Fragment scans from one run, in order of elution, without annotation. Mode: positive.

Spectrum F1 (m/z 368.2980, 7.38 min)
<mz>118.9937 158.0998 161.9239 215.1130 221.2127 259.2490 282.2531 320.8629 349.1838</mz>
<abundance>7 68 100 32 48 54 77 52 37</abundance>

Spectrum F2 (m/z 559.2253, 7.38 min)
<mz>184.8937 262.8183 273.2512 276.1143 283.1767 304.8642 344.2770 353.1409 364.6555 371.1682 415.9965 422.3286 453.4217 477.2258 480.8064 487.3134 518.3494 520.9763 545.3822 556.8009 557.3787 557.4116 557.4445</mz>
<abundance>80 93 90 17 88 68 61 85 76 93 95 32 93 59 73 78 90 100 73 73 46 59 68</abundance>

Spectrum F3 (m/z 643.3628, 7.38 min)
<mz>121.0201 123.0065 137.0084 138.9926 142.9363 153.0080 153.0141 154.9970 157.0106 162.0430 184.8883 205.0490 255.2261 283.2683 291.1155 311.2867 373.3070 374.2882 392.3123 464.6876 477.0258 511.0302 537.4097 538.3818 577.2834 591.4183 623.7647 623.8696</mz>
<abundance>39 24 100 26 29 32 38 29 24 25 26 27 31 37 35 26 25 27 38 25 29 33 25 32 31 24 25 39</abundance>

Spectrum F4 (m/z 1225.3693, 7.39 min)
<mz>161.0236 240.9561 241.0019 259.1785 286.0071 332.1295 355.0734 386.1790 409.1501 410.1617 411.1449 444.4606 505.8603 515.9597 517.1719 538.3881 577.3320 577.4796 578.3323 579.3320 580.3307 709.3595 709.3981 710.3851 711.3772 712.3823 713.3971 1057.7352</mz>
<abundance>14 37 14 14 17 15 13 15 41 24 32 15 16 18 15 23 100 15 39 59 60 39 25 23 22 18 23 16</abundance>

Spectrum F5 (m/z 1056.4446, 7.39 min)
<mz>537.3962 538.3972 539.3947 540.3942 541.4066</mz>
<abundance>100 62 31 10 4</abundance>

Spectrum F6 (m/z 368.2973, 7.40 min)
<mz>142.1616 177.9535 183.9908 184.8855 184.9044 186.1569 192.9494 222.9982 239.1976 245.0413 274.2294 284.2862 287.9996 315.2829 324.3301 325.1084 330.1862 335.2815</mz>
<abundance>63 100 74 48 83 22 98 80 80 11 96 54 61 78 52 83 11 83</abundance>

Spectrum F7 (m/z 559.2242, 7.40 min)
<mz>156.8285 199.1750 218.1565 235.1273 282.2696 300.1183 300.1665 301.2084 302.2010 303.2225 316.9956 318.1945 322.2653 328.0433 337.3217 344.7312 385.3383 417.1093 475.5097 479.3191 482.5096 484.1286 499.8038 501.9641 539.3147 541.2391 556.4202 557.4160</mz>
<abundance>49 68 47 70 50 42 68 100 27 59 56 39 58 41 27 44 64 49 45 52 61 49 30 76 44 85 50 77</abundance>

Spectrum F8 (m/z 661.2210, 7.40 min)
<mz>137.0122 200.8272 207.1575 255.0774 294.2137 308.1987 320.8734 338.3423 415.4565 418.1424 427.8187 482.3654 483.3056 495.2491 496.2018 535.1767 538.4091 561.3983 572.4396 573.3924 580.0408 581.4077 616.4343 626.9098 630.7777 653.9503 657.3698 659.4995</mz>
<abundance>76 78 59 53 66 69 40 57 40 43 67 100 86 53 60 47 50 66 59 62 85 53 41 57 50 47 66 59</abundance>

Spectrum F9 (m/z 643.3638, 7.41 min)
<mz>121.0135 122.0173 129.9830 137.0070 153.0054 159.0596 171.0081 173.0049 184.8855 189.0765 226.9475 234.8863 235.0480 242.9274 282.8116 283.1765 283.2708 301.2159 309.1603 313.2260 365.1761 385.1781 391.3104 537.4103 640.0792 640.4269 641.4017 641.5352</mz>
<abundance>44 36 30 77 100 31 65 27 30 35 28 27 28 37 35 28 69 24 25 24 41 32 62 34 40 69 41 27</abundance>

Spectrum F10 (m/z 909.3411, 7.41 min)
<mz>173.0704 173.1489 184.8909 190.0383 283.2569 306.9630 392.2963 393.8036 395.3019 397.1877 399.2129 450.7680 468.7979 503.0929 507.2621 533.0654 537.3932 564.6427 571.3259 593.3749 620.8747 627.4232 666.3353 687.8267 726.3459 845.5123 869.1423 904.6920</mz>
<abundance>30 27 23 25 34 28 32 34 26 31 21 21 21 20 22 19 100 21 23 21 20 28 28 29 26 23 21 19</abundance>

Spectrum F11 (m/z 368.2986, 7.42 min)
<mz>109.0996 182.0706 200.9819 230.1152 240.8251 246.2667 253.0941 257.7699 327.9525 365.6814</mz>
<abundance>59 80 61 45 100 84 77 55 61 52</abundance>

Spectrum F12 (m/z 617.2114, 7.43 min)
<mz>99.0540 159.0116 168.9423 172.1104 191.9248 206.9852 213.9435 223.9557 240.9586 241.9693 242.9546 258.0480 331.1066 332.1286 340.8393 347.1366 409.1505 411.1425 493.2216 577.3338 578.3661 579.3112 580.3512 580.8691 585.4013 590.8361 596.5001 615.3808</mz>
<abundance>76 58 54 69 63 61 73 58 61 44 44 44 52 45 62 76 46 52 51 100 54 45 48 69 58 49 49 52</abundance>

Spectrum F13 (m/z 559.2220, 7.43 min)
<mz>142.9122 143.1049 173.0779 174.1347 184.8824 199.0987 215.0511 226.9501 227.1390 249.8622 281.2935 281.7744 283.2630 290.9789 301.2119 302.2071 303.2531 310.3260 323.1871 455.2574 473.3426 500.3324 517.3109 530.3246 551.5005 557.3255 557.3611 557.4994</mz>
<abundance>15 13 14 17 16 16 20 10 17 16 13 15 13 17 100 16 23 12 15 13 18 14 9 14 13 12 12 10</abundance>

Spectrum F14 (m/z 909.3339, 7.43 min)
<mz>115.8962 244.2035 295.1424 301.2047 302.2142 369.1874 371.8845 391.2713 393.2935 394.3322 395.2141 396.1682 396.3386 399.2014 399.2402 399.8370 422.8512 430.8695 499.0733 537.3915 538.3958 539.4019 605.7274 637.3717 720.8835 743.4908 821.5388 854.2020</mz>
<abundance>75 62 60 54 53 49 53 49 44 47 56 47 60 74 56 47 51 69 72 66 100 65 44 43 62 47 57 49</abundance>

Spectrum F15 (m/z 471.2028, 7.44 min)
<mz>121.0715 172.1125 173.1251 197.9547 204.0921 274.2550 293.0947 298.7196 306.1228 337.2152 345.6552 371.2326 403.4230 427.2913 433.8950 441.8872 446.1397 452.0233 453.3190 456.8961 469.3058 469.3490 469.4050 469.4870</mz>
<abundance>55 100 74 77 57 43 57 43 41 78 14 17 39 43 41 62 30 7 57 7 48 49 55 41</abundance>

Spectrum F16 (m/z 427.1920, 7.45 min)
<mz>226.9802 236.9586 249.1613 265.0811 287.0947 293.6947 305.8687 311.2979 311.3333 336.7622 357.1384 385.1815 423.0848 424.3179 425.2285 425.3640</mz>
<abundance>75 62 55 19 70 32 68 57 23 79 91 100 9 74 58 55</abundance>

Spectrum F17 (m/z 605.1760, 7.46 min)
<mz>133.0848 144.9346 158.9640 166.9718 221.1057 283.2699 310.3192 329.2335 346.8032 359.8818 369.2030 391.1574 414.2601 436.2198 457.3366 467.2085 472.3375 508.2211 525.9706 529.7842 537.3917 538.3897 539.3986 541.1226 562.8698 598.8456 603.3104 603.4415</mz>
<abundance>27 20 22 20 26 22 27 22 23 26 16 22 19 23 23 25 22 16 20 24 100 36 25 22 30 25 18 19</abundance>

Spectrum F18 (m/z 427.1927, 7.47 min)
<mz>114.9195 144.9902 164.9954 191.2121 197.0659 205.0692 224.0520 284.1358 301.0160 308.2063 311.2937 313.1773 324.3236 357.1433 359.1433 367.2031 385.2375 421.9244 424.3686 424.6638 424.7418</mz>
<abundance>12 59 76 61 78 68 68 78 85 32 83 44 100 83 85 88 83 54 49 20 51</abundance>

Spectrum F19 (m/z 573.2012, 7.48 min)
<mz>99.0383 137.1196 184.8832 184.9075 186.8912 211.2253 222.9421 240.9553 250.1842 284.8004 371.1687 388.1187 425.7227 445.3092 463.3035 479.2368 523.3010 527.4066 528.3989 533.3325 540.3563 559.8915 570.3665 570.4188 570.4949 570.8562</mz>
<abundance>70 53 53 58 53 82 70 40 100 61 32 44 82 63 28 72 56 67 53 70 63 23 40 18 56 63</abundance>

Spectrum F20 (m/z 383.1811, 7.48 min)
<mz>95.0877 156.1416 235.7752 270.3117 275.9560 276.9289 279.0659 287.1497 302.1808 313.2090 339.2955 344.1963 347.2908 368.1915 380.7311</mz>
<abundance>87 65 100 67 9 62 78 49 65 76 89 56 51 60 9</abundance>

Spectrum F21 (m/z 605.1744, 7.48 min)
<mz>122.0022 142.9175 200.8727 252.0229 253.1806 266.9941 283.0231 283.2809 310.3238 346.8007 370.2107 387.1227 400.9218 407.2310 416.7809 431.2514 452.2999 463.3022 519.3883 524.5629 529.9601 537.3911 538.4013 538.5996 539.3845 539.8613 603.4142 603.4711</mz>
<abundance>19 21 30 28 20 15 14 18 14 16 23 15 32 14 18 25 15 20 22 19 19 100 21 20 18 21 53 41</abundance>

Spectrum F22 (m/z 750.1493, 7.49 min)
<mz>161.0921 166.1120 254.1031 284.8140 317.0405 387.2177 416.8746 436.8119 464.5083 487.1887 488.1869 490.7781 505.2050 521.2234 577.3442 605.7155 631.4371 653.3077 693.3528 694.3505 695.3539 696.3482 708.2037 709.3815 710.3812 711.3811 712.3765 713.3716</mz>
<abundance>4 5 5 6 5 5 5 5 5 5 5 4 8 7 5 5 5 7 22 13 9 5 6 100 48 37 17 4</abundance>

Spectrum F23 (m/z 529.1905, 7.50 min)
<mz>115.0212 143.0128 158.9646 184.8914 193.0218 208.9724 209.0155 219.8830 268.0522 283.1069 293.2594 298.9823 319.2719 346.7934 366.7762 369.8778 395.1921 461.2839 485.0148 496.3405 496.8505 512.4539 516.4037 523.8204 526.0822 526.3607 526.3991 527.3701</mz>
<abundance>75 62 54 86 66 74 52 51 94 72 43 83 62 100 52 62 80 35 69 72 68 43 74 38 34 40 92 55</abundance>

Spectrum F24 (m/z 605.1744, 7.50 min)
<mz>120.9449 129.9901 142.0362 142.9414 160.9406 197.9695 198.9593 200.9603 230.9987 282.0564 310.3801 332.8451 334.9326 337.8601 352.7863 363.7674 371.1541 460.2116 492.2872 515.5041 517.3585 537.3975 538.3915 539.5287 540.3942 601.4321 602.4771 603.3832</mz>
<abundance>20 28 21 27 18 22 24 29 24 22 22 16 20 17 17 19 17 21 19 17 16 100 90 23 21 24 18 42</abundance>

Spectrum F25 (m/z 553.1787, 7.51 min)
<mz>129.9990 147.0752 170.1348 184.8829 202.0872 217.9509 223.1142 240.0573 261.1496 289.1696 295.1466 298.3348 311.2743 344.9310 399.3407 488.2672 519.8276 544.3369 546.0005 550.3584 550.4835 550.6324 551.3384 551.6235</mz>
<abundance>50 24 4 32 51 15 33 14 10 36 35 30 28 27 26 27 44 11 15 32 28 100 22 69</abundance>

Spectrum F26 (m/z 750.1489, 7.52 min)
<mz>223.1585 298.8475 302.2150 379.9116 403.9517 408.1466 409.2330 441.0977 441.2836 441.3128 487.1671 504.2635 521.3126 524.2431 537.3777 631.4103 653.3118 654.3225 655.3262 672.5357 693.3432 694.3393 695.3260 695.3681 709.3759 710.3816 711.3736 712.3812</mz>
<abundance>7 6 7 6 7 6 6 6 9 8 6 7 6 7 7 10 7 7 12 6 30 8 9 8 100 58 46 22</abundance>

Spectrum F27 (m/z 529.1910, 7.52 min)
<mz>115.0218 133.0254 137.9784 143.0154 165.0514 231.9673 233.0416 278.1354 283.2370 325.1373 339.2950 464.1772 467.3858 482.3788 484.3960 487.3090 527.3839</mz>
<abundance>29 22 48 100 69 41 72 69 47 38 40 55 64 52 41 71 60</abundance>

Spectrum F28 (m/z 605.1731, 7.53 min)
<mz>142.0596 206.9485 238.1861 251.0818 299.0609 316.9143 346.7854 349.9056 371.1796 399.2055 415.3229 437.0150 473.7452 533.2496 537.3934 538.1047 538.1694 538.2524 538.3871 539.4029 539.8189 540.2722 540.3971 540.7627 568.2288 603.3165 603.3778 603.4545</mz>
<abundance>30 20 31 30 29 19 20 24 39 31 26 27 35 14 100 12 10 15 31 22 25 23 27 18 17 21 26 37</abundance>

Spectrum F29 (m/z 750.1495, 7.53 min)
<mz>137.9925 237.1093 252.0953 259.0120 262.8409 310.8531 315.0525 331.1376 333.1060 388.1999 471.1455 491.3243 521.2432 554.8022 578.9250 630.4135 642.9986 654.3120 664.9957 693.3552 694.3408 695.3486 696.3530 709.3781 709.6493 710.3770 711.3801 712.3755</mz>
<abundance>6 6 5 7 6 6 10 7 5 7 10 6 6 6 7 6 7 8 7 15 9 12 10 100 7 34 64 15</abundance>

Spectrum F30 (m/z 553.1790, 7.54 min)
<mz>119.9509 135.0000 138.0650 148.9300 213.1618 223.2065 242.8531 265.9737 295.8858 297.0475 311.3025 375.1899 379.2177 388.8590 398.9393 400.1566 437.1732 449.2612 465.0353 505.3056 526.2640 526.2960 548.0769 550.2410 550.6292 551.3506 551.3693 551.6277</mz>
<abundance>32 29 38 24 43 41 18 28 28 34 33 33 39 34 33 42 28 38 30 26 16 20 13 25 51 24 30 100</abundance>

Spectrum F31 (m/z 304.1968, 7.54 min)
<mz>132.9612 162.9412 212.2097 212.2327 249.1493 258.1831 263.1411</mz>
<abundance>78 80 55 88 84 100 69</abundance>

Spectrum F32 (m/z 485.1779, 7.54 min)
<mz>153.1763 172.1162 213.9412 255.9334 348.9273 373.9727 418.2567 440.0410 440.8931 457.3462 479.2477 480.2373</mz>
<abundance>29 63 63 75 61 100 84 37 63 25 10 20</abundance>

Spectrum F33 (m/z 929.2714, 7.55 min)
<mz>116.0518 116.0766 172.1172 206.1649 226.9538 234.8926 243.0672 259.1177 274.1140 301.1469 303.1964 329.1729 350.7961 366.9091 400.9015 415.1884 416.1945 417.1891 418.1902 419.1690 507.2222 520.0729 535.4034 537.3894 537.4865 538.3901 539.3845 675.9778</mz>
<abundance>28 17 61 15 15 15 13 13 16 15 20 13 14 15 14 100 26 22 16 15 13 16 16 52 16 41 27 12</abundance>

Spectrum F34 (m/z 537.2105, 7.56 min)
<mz>107.9636 172.1056 203.0815 226.9566 234.9901 275.9125 281.1640 282.2697 295.8650 309.1289 313.3352 361.1105 369.2052 370.2330 371.1680 392.8761 414.8073 424.2945 436.2704 447.1756 450.8527 457.6822 474.9632 496.9071 507.0829 514.2294 529.5103 535.0986</mz>
<abundance>67 58 40 44 41 51 41 43 52 40 42 51 100 51 49 41 38 48 45 53 59 38 44 52 48 47 38 40</abundance>

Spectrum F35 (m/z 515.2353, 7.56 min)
<mz>115.0222 133.0437 133.0827 134.1018 138.1234 143.0179 144.0143 158.9618 169.9713 184.9018 196.0945 233.1843 277.0576 280.9538 309.1149 363.2164 387.7880 466.0527 473.3120 509.3263 512.2906 512.3627 513.3761</mz>
<abundance>35 14 19 11 13 100 12 14 9 12 3 7 14 19 10 13 18 10 11 6 11 13 12</abundance>

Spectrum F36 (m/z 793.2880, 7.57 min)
<mz>172.1135 181.1189 184.9045 214.9728 226.9446 245.8396 252.8794 276.8092 312.0542 362.1816 362.9016 373.7261 385.0806 420.8900 439.1393 448.3544 458.8752 485.2636 537.3837 546.3167 569.3583 586.1156 693.3552 723.7362 727.4837 730.5468 785.9446 791.4922</mz>
<abundance>61 46 46 74 54 67 100 71 52 59 45 46 58 70 45 45 65 59 57 46 59 48 49 55 49 49 54 51</abundance>

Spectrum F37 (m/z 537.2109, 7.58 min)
<mz>127.0319 129.9830 171.0653 183.1764 194.1678 204.9006 225.9951 244.8419 265.0556 310.2285 316.1315 362.2042 369.2032 370.1869 391.3980 450.2568 457.3414 457.8018 479.3626 490.3228 509.2497 523.6596 531.1738 532.0641 535.6786</mz>
<abundance>88 81 75 60 100 54 77 88 85 73 71 56 67 54 69 75 56 73 85 62 56 54 54 65 56</abundance>

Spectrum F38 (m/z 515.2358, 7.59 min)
<mz>102.1362 104.9917 106.0756 107.0144 112.1539 115.0229 117.0197 119.0218 121.9184 131.9760 133.0299 143.0170 145.0139 159.9695 161.0235 226.9505 248.2545 269.1507 269.8205 279.0986 327.1427 380.4196 381.2899 467.6781 475.8178 512.3039 513.3755 513.4262</mz>
<abundance>32 28 30 30 32 36 35 25 24 31 36 100 27 22 30 21 29 24 22 21 33 34 28 22 27 24 31 27</abundance>

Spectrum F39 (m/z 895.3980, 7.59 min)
<mz>128.9548 135.0021 158.9592 241.2427 330.6981 381.2042 381.3199 395.4166 411.3128 494.9656 537.2644 537.3926 537.4588 537.5873 538.3943 538.4577 539.3884 540.4087 813.7493</mz>
<abundance>4 4 4 4 4 4 3 4 5 4 3 100 4 4 29 3 11 6 3</abundance>

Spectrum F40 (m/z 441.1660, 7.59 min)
<mz>127.0589 161.1321 228.2747 296.8979 318.3258 350.1847 422.3733 431.4535 431.4885</mz>
<abundance>96 92 47 10 98 84 92 100 24</abundance>

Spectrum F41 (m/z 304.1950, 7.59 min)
<mz>131.9577 162.9333 185.1156 212.2345 215.1274 236.1293 277.1668</mz>
<abundance>42 28 26 100 35 23 46</abundance>

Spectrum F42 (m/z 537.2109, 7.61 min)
<mz>124.0393 134.9950 181.0785 197.9660 206.9425 254.1022 262.1794 265.9698 271.1492 290.7823 317.7115 329.3203 369.2000 370.2085 371.1714 373.1025 401.1557 421.5062 422.0294 450.7464 470.9502 499.3184 504.7902 518.3712 534.3431 535.3235 535.3972 535.5169</mz>
<abundance>45 41 44 34 41 47 41 54 34 38 44 33 43 100 62 49 33 39 47 47 33 45 42 33 44 33 39 48</abundance>

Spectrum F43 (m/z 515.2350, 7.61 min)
<mz>105.0000 107.9469 115.0219 115.0579 125.1078 129.9829 143.0167 158.9641 161.0347 172.1196 211.9745 214.9142 244.2224 246.0047 301.2223 336.7988 381.1839 381.2971 427.4066 429.1077 447.3092 447.4019 448.3664 450.3282 450.7295 479.2533 480.6791 513.4197</mz>
<abundance>23 41 31 23 30 27 100 92 32 27 35 11 26 20 16 30 24 20 14 15 19 21 21 27 28 23 23 31</abundance>

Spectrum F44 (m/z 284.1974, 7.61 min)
<mz>102.0933 105.8870 109.0976 111.0752 156.1387 159.0946 193.9763 214.1679 225.1370 237.0628 272.1300</mz>
<abundance>100 6 46 54 56 70 54 14 70 12 48</abundance>

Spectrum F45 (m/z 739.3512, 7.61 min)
<mz>138.9806 158.9615 160.9703 195.0755 206.1902 226.9473 235.0630 239.0373 254.0832 259.9091 265.9601 277.8528 282.6908 287.1319 320.8695 371.1522 377.9622 381.2969 382.2971 403.2033 429.2809 531.3385 533.0740 534.0073 541.3497 649.4581 736.4854 737.5093</mz>
<abundance>17 13 15 17 17 24 13 18 15 17 12 17 18 13 19 15 13 100 45 13 12 12 19 13 13 14 20 32</abundance>

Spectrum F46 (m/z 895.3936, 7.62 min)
<mz>133.9864 146.9809 175.9597 241.0818 252.8727 271.9921 322.9227 350.9482 351.1086 364.8944 381.2388 396.8106 399.1889 405.2801 472.8179 493.8057 495.9885 496.5737 516.7819 530.6781 537.3920 537.7761 538.3936 539.3914 540.3971 547.1722 719.4955 891.6106</mz>
<abundance>5 5 8 8 7 5 7 6 5 5 5 8 7 5 5 7 5 5 5 5 100 5 42 17 5 5 5 5</abundance>

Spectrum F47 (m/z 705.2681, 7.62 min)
<mz>125.0566 140.0738 158.9716 226.9554 231.1461 268.9612 277.2162 288.1344 294.9376 301.1567 327.0920 349.1237 359.8857 417.2552 455.2026 479.2559 498.2383 553.8733 563.2006 570.3647 570.6690 591.8384 620.9137 628.4349 687.9147 702.4397 703.4969 703.5765</mz>
<abundance>35 31 47 61 31 31 28 27 38 36 34 37 38 33 28 31 26 34 36 28 27 37 43 43 33 26 100 28</abundance>

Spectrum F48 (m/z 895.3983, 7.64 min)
<mz>107.9660 193.1125 226.9396 226.9573 281.9218 326.0167 352.8039 378.4190 379.9091 381.2778 386.2254 415.1845 447.8905 459.5229 489.7674 493.3947 505.2823 529.6701 536.6415 537.3904 538.3954 539.3978 540.3955 541.0721 541.2805 723.4625 729.5135 839.9998</mz>
<abundance>8 7 14 8 8 7 7 7 8 7 7 10 7 7 7 9 7 7 14 100 51 7 7 8 8 7 8 7</abundance>

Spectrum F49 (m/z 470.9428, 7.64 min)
<mz>116.0526 150.0271 172.1147 172.1681 173.1095 174.1165 184.8827 218.0770 250.1741 270.0264 302.0970 346.2070 388.6621 407.2901 422.1931 425.3274 469.2448 469.3881</mz>
<abundance>60 61 100 46 34 49 15 48 46 32 45 62 23 37 40 32 41 34</abundance>

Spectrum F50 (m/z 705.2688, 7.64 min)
<mz>129.9874 142.9909 184.8889 202.8572 226.9054 226.9534 281.0403 281.9452 309.2721 329.1615 357.1424 358.0871 362.9278 371.1715 382.3123 419.0746 429.2934 430.8370 439.0513 484.5093 523.2267 537.3959 592.4163 701.4930 702.5560 702.6721 703.4634 703.5181</mz>
<abundance>44 29 27 23 27 50 25 19 22 23 21 26 20 23 24 20 25 25 29 21 27 27 22 27 23 22 43 100</abundance>

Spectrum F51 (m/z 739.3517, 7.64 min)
<mz>130.9787 132.9793 158.9652 161.0562 182.0601 196.0915 197.9773 226.9534 229.1354 264.0713 295.8784 296.9064 375.1545 381.2929 382.2827 385.2336 385.2911 399.1993 402.8119 421.1959 466.3574 485.2324 507.3513 509.6627 563.0118 708.9272 737.4720 737.5080</mz>
<abundance>31 33 64 40 28 36 31 31 29 31 33 48 31 100 75 31 36 35 34 37 29 33 30 32 38 34 92 61</abundance>

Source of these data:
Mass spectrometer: maXis
Study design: A library of natural product phytochemical standards was analysed by LC-MS/MS to build spectral library entries. Each well holds a pooled mixture of compounds from one library plate row, with no biological comparison.
Extract: methanol
Run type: standard
Method: Bruker maXis qTOF, C18, positive ESI, data-dependent MS/MS
Title: Pretwick Phytochemical Library (NIH)
